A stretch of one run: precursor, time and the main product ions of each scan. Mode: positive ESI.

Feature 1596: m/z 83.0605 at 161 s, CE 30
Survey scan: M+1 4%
vs, over 60%: [83.0605]
w, up to 5%: [56.0499]

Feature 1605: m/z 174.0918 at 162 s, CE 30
vs, over 60%: [174.0919]
w, up to 5%: [174.1264]

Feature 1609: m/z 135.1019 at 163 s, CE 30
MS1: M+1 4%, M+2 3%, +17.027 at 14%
vs, over 60%: [71.2383]

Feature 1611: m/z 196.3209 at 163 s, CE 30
vs, over 60%: [81.0701 84.0446 95.0859]

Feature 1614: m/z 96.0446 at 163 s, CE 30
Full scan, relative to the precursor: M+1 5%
vs, over 60%: [96.0446]
s, 25 to 60%: [79.0418]

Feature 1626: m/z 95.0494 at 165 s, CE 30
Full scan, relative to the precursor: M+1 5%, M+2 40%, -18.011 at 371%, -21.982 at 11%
vs, over 60%: [95.0494]
m, 5 to 25%: [67.0543]

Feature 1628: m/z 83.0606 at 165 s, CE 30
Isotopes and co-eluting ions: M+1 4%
vs, over 60%: [83.0606]
w, up to 5%: [56.0499]

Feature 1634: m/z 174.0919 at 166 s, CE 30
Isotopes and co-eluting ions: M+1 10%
vs, over 60%: [174.0918]
w, up to 5%: [174.0454 174.1283]

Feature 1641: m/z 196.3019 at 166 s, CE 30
vs, over 60%: [81.0700 84.0447 95.0858]

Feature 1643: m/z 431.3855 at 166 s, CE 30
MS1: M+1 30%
vs, over 60%: [81.0701 93.0708 95.0856 228.1977]
s, 25 to 60%: [59.9535 67.0545 107.0857 413.4574]

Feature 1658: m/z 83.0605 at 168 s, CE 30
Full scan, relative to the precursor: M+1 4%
vs, over 60%: [83.0605]
w, up to 5%: [56.0499]

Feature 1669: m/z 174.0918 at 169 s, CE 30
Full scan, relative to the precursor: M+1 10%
vs, over 60%: [174.0918]
w, up to 5%: [174.1269 174.1865]

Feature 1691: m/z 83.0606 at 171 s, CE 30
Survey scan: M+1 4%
vs, over 60%: [83.0605]
w, up to 5%: [56.0499]

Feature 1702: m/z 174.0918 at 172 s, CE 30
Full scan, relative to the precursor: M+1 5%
vs, over 60%: [174.0919]
m, 5 to 25%: [174.1268]
w, up to 5%: [174.1861]

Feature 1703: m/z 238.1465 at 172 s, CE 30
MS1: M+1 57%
vs, over 60%: [203.2338 220.0972]
s, 25 to 60%: [177.9936 232.9675]

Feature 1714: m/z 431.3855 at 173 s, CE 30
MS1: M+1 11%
vs, over 60%: [51.1965 75.0145 76.3046 85.7470 96.0229 108.7283 182.2484 189.8380]

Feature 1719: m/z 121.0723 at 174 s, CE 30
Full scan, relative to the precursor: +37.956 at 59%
vs, over 60%: [106.0650]

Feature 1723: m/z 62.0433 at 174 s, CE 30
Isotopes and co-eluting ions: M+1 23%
vs, over 60%: [62.0432]
s, 25 to 60%: [62.0371]

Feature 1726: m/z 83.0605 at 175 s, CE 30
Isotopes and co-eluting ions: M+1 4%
vs, over 60%: [83.0605]
w, up to 5%: [56.0499]

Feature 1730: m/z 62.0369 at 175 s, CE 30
vs, over 60%: [62.0371 62.0433]

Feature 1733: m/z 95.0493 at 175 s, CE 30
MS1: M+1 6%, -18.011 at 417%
vs, over 60%: [95.0495]
m, 5 to 25%: [67.0546]

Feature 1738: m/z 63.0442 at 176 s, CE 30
vs, over 60%: [63.0442]
w, up to 5%: [50.2959 53.7562 57.9936]

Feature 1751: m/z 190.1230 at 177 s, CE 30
vs, over 60%: [190.1231]
w, up to 5%: [72.6649 84.3075 92.5624 108.3120 167.8702]

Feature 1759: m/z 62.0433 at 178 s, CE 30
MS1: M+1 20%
vs, over 60%: [62.0371 62.0432]

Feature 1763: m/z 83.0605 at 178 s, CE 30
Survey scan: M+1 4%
vs, over 60%: [83.0605]
w, up to 5%: [56.0499]

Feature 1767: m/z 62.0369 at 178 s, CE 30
vs, over 60%: [62.0371 62.0432]

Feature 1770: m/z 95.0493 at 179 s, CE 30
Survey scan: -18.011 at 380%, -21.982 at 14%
vs, over 60%: [95.0493]
s, 25 to 60%: [67.0545]

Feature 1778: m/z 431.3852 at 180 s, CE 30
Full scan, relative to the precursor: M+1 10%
vs, over 60%: [81.0700 95.0857]
s, 25 to 60%: [74.0663 130.8560 209.8496]

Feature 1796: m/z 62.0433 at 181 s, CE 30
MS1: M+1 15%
vs, over 60%: [62.0433]
w, up to 5%: [57.1600 60.4331]

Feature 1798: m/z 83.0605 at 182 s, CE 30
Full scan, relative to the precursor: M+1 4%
vs, over 60%: [83.0606]
w, up to 5%: [56.0499]

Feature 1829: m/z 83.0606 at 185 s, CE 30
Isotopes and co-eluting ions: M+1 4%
vs, over 60%: [83.0605]
w, up to 5%: [56.0499]

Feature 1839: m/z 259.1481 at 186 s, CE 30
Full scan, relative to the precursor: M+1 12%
vs, over 60%: [214.1084]
s, 25 to 60%: [58.4970 70.3295 81.5697 143.8295 193.0500 210.7274 237.3855]

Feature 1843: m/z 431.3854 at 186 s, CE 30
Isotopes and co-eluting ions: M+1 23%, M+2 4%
vs, over 60%: [95.0857]
s, 25 to 60%: [81.0702 107.0866 121.1003 125.0312 135.8519 399.6769]

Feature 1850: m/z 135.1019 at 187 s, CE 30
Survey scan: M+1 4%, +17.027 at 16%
vs, over 60%: [135.0999]
m, 5 to 25%: [60.5730 72.2278 80.9187 85.8350]

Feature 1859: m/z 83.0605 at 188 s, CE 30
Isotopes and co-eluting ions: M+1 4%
vs, over 60%: [83.0605]
w, up to 5%: [56.0499]

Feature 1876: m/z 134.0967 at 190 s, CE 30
vs, over 60%: [134.0967]
w, up to 5%: [121.2540]

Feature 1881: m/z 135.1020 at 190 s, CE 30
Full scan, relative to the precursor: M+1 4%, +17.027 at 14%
vs, over 60%: [135.1001]
m, 5 to 25%: [56.4949 67.5114 73.0650 108.4561]

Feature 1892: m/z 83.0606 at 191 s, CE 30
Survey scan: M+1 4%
vs, over 60%: [83.0606]
w, up to 5%: [56.0499]

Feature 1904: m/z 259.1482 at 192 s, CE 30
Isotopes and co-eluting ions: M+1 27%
vs, over 60%: [59.9124 184.8459 214.0007 214.1083]

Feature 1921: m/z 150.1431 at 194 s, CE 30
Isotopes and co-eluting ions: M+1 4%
vs, over 60%: [91.0694]
s, 25 to 60%: [150.1431]
m, 5 to 25%: [60.0811]

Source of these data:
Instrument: Thermo Q Exactive Plus Orbitrap
Sample: method: HILIC, positive mode; run type: pooled QC; material: Jejunum
Title: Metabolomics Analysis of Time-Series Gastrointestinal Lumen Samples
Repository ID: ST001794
